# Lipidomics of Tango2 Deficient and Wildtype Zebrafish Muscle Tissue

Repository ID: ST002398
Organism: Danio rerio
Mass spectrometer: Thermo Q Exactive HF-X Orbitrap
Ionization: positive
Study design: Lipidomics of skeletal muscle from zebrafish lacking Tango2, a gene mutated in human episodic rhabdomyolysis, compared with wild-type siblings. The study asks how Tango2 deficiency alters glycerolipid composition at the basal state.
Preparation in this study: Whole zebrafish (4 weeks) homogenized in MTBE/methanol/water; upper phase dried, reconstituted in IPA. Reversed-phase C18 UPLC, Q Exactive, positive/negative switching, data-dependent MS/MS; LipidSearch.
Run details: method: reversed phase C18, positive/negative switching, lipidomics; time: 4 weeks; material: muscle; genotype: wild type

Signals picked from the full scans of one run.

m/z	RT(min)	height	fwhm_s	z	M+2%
845.760	15.04	1.0e7	11	-	-
946.734	15.04	7.3e6	8	-	-
1513.465	15.04	7.2e6	5	1	-
623.561	15.04	6.4e6	5	-	-
1650.450	15.04	5.3e6	39	-	-
1682.519	15.04	3.6e6	13	1	-
1059.296	15.04	3.3e6	16	-	-
935.806	15.06	2.7e7	13	-	-
653.550	15.06	2.7e7	13	1	-
883.716	15.06	2.0e7	13	1	28
957.786	15.06	1.7e7	15	1	-
857.701	15.06	1.3e7	9	1	-
1028.864	15.06	1.2e7	13	1	-
961.823	15.06	1.0e7	13	-	-
975.806	15.06	5.6e6	5	-	-
1647.451	15.06	4.9e6	171	-	-
853.771	15.06	3.4e6	12	-	-
1008.859	15.06	3.3e6	11	-	-
1646.452	15.06	2.8e6	19	-	-
1671.514	15.06	2.3e6	7	-	-
999.777	15.06	2.1e6	7	-	-
871.774	15.08	2.4e7	13	-	-
909.732	15.08	2.0e7	11	1	20
815.711	15.08	1.7e7	9	1	18
944.829	15.08	1.5e7	11	1	19
509.457	15.08	1.1e7	12	1	-
973.761	15.08	6.7e6	12	1	-
1078.880	15.08	6.1e6	7	1	-
831.684	15.08	5.8e6	11	1	-
1697.531	15.08	2.5e6	11	-	-
1799.484	15.08	2.0e6	11	-	-
562.492	15.11	1.2e7	13	-	-
595.472	15.11	9.3e6	8	1	-
970.845	15.11	5.2e6	9	-	-
617.551	15.13	2.5e7	16	-	-
1014.850	15.13	8.9e6	7	1	-
943.773	15.13	8.5e6	13	-	-
969.787	15.13	5.1e6	13	-	-
806.761	15.13	3.3e6	5	-	-
959.747	15.13	3.0e6	32	-	-
